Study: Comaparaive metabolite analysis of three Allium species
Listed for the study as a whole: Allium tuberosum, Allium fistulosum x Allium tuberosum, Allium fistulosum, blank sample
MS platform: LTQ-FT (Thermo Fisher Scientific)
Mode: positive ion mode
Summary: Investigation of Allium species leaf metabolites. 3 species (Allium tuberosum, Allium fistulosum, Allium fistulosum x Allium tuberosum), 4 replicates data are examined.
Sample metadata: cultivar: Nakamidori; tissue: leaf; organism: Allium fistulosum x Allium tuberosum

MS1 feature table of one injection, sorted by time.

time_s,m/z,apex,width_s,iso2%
1406,985.394,5.0e4,7,-
1406,496.218,2.4e4,9,-
1406,395.191,2.3e4,11,-
1407,452.228,3.9e4,7,-
1407,540.947,3.4e4,19,-
1407,373.222,2.6e4,8,-
1407,558.920,2.2e4,13,-
1409,449.108,9.2e4,9,-
1409,386.015,4.6e4,21,-
1409,581.336,2.7e4,19,-
1409,235.183,2.1e4,13,-
1409,463.130,1.7e4,57,-
1411,224.012,9.2e4,18,-
1411,346.132,3.5e4,18,-
1411,315.093,3.2e4,22,-
1411,810.380,3.0e4,16,-
1411,302.020,1.8e4,53,-
1411,308.000,1.6e4,34,-
1413,241.075,4.8e4,8,-
1413,609.217,3.3e4,30,-
1413,810.870,2.0e4,13,-
1415,646.772,7.8e4,9,-
1415,540.947,3.3e4,13,-
1415,190.071,2.5e4,26,-
1415,628.195,1.8e4,15,-
1418,224.012,1.1e5,17,-
1420,386.015,5.0e4,8,-
1420,357.062,3.6e4,30,-
1422,241.074,8.5e4,13,-
1422,427.042,3.4e4,32,-
1422,378.039,2.8e4,26,-
1424,512.660,8.2e4,18,-
1426,1117.468,1.2e5,10,-
1426,532.677,1.1e5,14,-
1426,592.204,4.7e4,10,-
1428,142.098,9.1e4,31,-
1428,1022.317,7.9e4,13,-
1428,460.227,4.2e4,26,-
1430,995.865,9.7e4,9,-
1430,986.433,9.7e4,12,-
1430,697.229,7.7e4,9,-
1430,511.166,5.5e4,11,-
1430,266.233,5.4e4,76,-
1430,376.034,4.8e4,20,-
1430,995.369,4.7e4,9,-
1430,512.177,4.0e4,12,-
1430,807.331,3.9e4,11,-
1430,249.207,3.8e4,12,-
1430,378.031,3.8e4,13,-
1430,996.820,3.4e4,9,-
1430,459.218,3.0e4,20,-
1430,208.082,2.6e4,31,-
1430,235.178,2.6e4,18,-
1432,996.338,1.2e5,9,-
1432,512.156,1.2e5,12,-
1432,988.381,6.9e4,6,-
1432,969.245,5.5e4,9,-
1432,969.614,1.9e4,18,-
1434,1023.323,9.9e4,13,-
1434,512.171,9.7e4,13,-
1434,504.178,6.5e4,9,-
1434,195.088,3.2e4,63,-
1434,546.349,2.1e4,14,-
1435,241.074,9.6e4,18,-
1435,379.039,6.5e4,90,-
1435,306.999,4.7e4,24,-
1435,999.377,4.6e4,24,-
1437,457.208,4.2e4,18,-
1437,315.093,3.9e4,22,-
1440,1109.969,4.0e4,13,-
1440,610.275,3.9e4,32,-
1442,1212.642,8.9e4,9,-
1442,625.270,7.4e4,9,-
1442,1179.651,4.1e4,15,-
1442,885.488,3.4e4,9,-
1444,985.396,1.1e5,11,-
1444,241.075,7.7e4,17,-
1444,810.367,2.0e4,18,-
1446,224.012,1.0e5,13,-
1452,532.676,7.7e4,9,-
1452,742.279,5.0e4,5,-
1452,315.093,4.3e4,20,-
1452,969.294,3.9e4,6,-
1452,461.228,3.4e4,11,-
1452,811.403,3.0e4,14,-
1452,461.250,2.3e4,7,-
1454,627.244,6.7e4,9,-
1454,379.038,6.4e4,85,-
1454,680.198,4.3e4,11,-
1454,540.613,3.3e4,30,-
1454,544.128,2.6e4,16,-
1454,596.328,2.5e4,22,-
1456,241.075,7.3e4,7,-
1456,515.165,1.8e4,13,-
1460,1047.508,3.5e4,10,-
1460,610.295,2.8e4,16,-
1460,477.197,2.7e4,8,-
1460,380.025,1.7e4,21,-
1462,380.037,1.6e4,44,-
1464,1121.410,8.3e4,10,-
1464,142.098,5.6e4,34,-
1466,810.902,6.8e4,52,-
1466,457.207,4.7e4,14,-
1466,810.382,3.9e4,58,-
1466,419.191,1.8e4,14,-
1468,823.340,1.1e5,16,-
1470,512.162,3.1e4,8,-
1470,810.937,2.8e4,60,-
1474,282.101,4.6e4,98,-
1474,208.082,2.3e4,35,-
1474,1055.430,1.7e4,8,-
1476,480.281,1.1e5,8,-
1476,474.106,7.1e4,10,-
1476,460.070,4.6e4,8,-
1476,361.149,4.6e4,8,-
1476,682.214,3.3e4,6,-
1476,593.151,3.1e4,16,-
1476,555.162,2.6e4,8,-
1478,885.486,3.3e4,6,-
1480,463.254,5.7e4,8,-
1480,142.098,4.5e4,16,-
1480,403.196,3.9e4,8,-
1482,610.295,3.0e4,31,-
1482,378.039,2.9e4,14,-
1484,1057.415,4.9e4,9,-
1484,433.171,3.5e4,16,-
1484,671.421,3.4e4,5,-
1487,661.197,5.0e4,9,-
1491,475.160,7.3e4,9,-
1491,142.098,5.0e4,29,-
1491,654.239,4.9e4,9,-
1491,178.036,4.3e4,16,-
1491,607.202,3.1e4,9,-
1493,533.129,4.6e4,20,-
1493,1114.444,3.5e4,7,-
1494,787.208,8.1e4,6,-
1496,595.195,1.1e5,12,-
1496,476.249,4.9e4,10,-
1496,457.207,4.6e4,15,-
1496,249.206,3.3e4,18,-
1496,195.088,2.6e4,62,-
1498,925.372,4.6e4,8,-
1498,391.160,2.5e4,12,-
1498,208.082,2.3e4,20,-
1498,811.105,1.7e4,20,-
1500,198.185,1.7e4,20,-
1502,563.140,8.7e4,24,-
1502,1267.467,7.6e4,11,-
1502,661.196,5.3e4,7,-
1502,580.166,3.2e4,27,-
1504,515.157,3.5e4,9,-
1504,810.844,1.9e4,7,-
1506,335.160,1.0e5,9,-
1506,461.238,7.6e4,11,-
1508,810.434,4.9e4,115,-
1508,471.133,3.8e4,7,-
1509,533.129,3.0e4,18,-
1509,544.127,2.3e4,7,-
1509,811.385,2.3e4,24,-
1509,628.075,1.7e4,14,-
1509,433.170,1.6e4,11,-
1511,491.176,3.5e4,20,-
1511,554.171,3.2e4,20,-
1511,810.860,2.9e4,46,-
1511,907.351,2.6e4,9,-
1511,477.197,2.3e4,10,-
1513,386.015,7.1e4,92,-
1513,810.106,6.4e4,39,-
1513,970.402,4.3e4,7,-
1515,810.903,6.5e4,41,-
1515,1295.591,5.9e4,6,-
1515,427.042,4.1e4,98,-
1515,316.093,1.6e4,35,-
1516,333.104,3.3e4,47,-
1518,357.062,6.7e4,77,-
1518,306.999,4.6e4,77,-
1518,809.855,3.4e4,46,-
1520,242.074,2.5e4,13,-
1520,431.080,1.9e4,18,-
1522,436.218,7.0e4,16,-
1522,1091.436,6.0e4,9,-
1522,473.111,5.8e4,9,-
1522,142.097,5.3e4,20,-
1522,811.437,2.0e4,72,-
1522,264.090,1.9e4,22,-
1524,454.113,8.3e4,6,-
1524,1089.457,6.3e4,9,-
1524,558.586,2.9e4,35,-
1524,378.028,1.6e4,26,-
1526,1070.435,6.3e4,11,-
1526,1069.767,5.2e4,9,-
1526,1071.100,3.1e4,13,-
1526,1070.498,2.5e4,9,-
1526,810.342,2.4e4,32,-
1526,818.915,1.6e4,26,-
1528,241.074,1.2e5,17,-
1528,515.158,2.9e4,9,-
1529,459.223,5.0e4,13,-
1529,461.238,5.0e4,9,-
1529,805.295,4.7e4,11,-
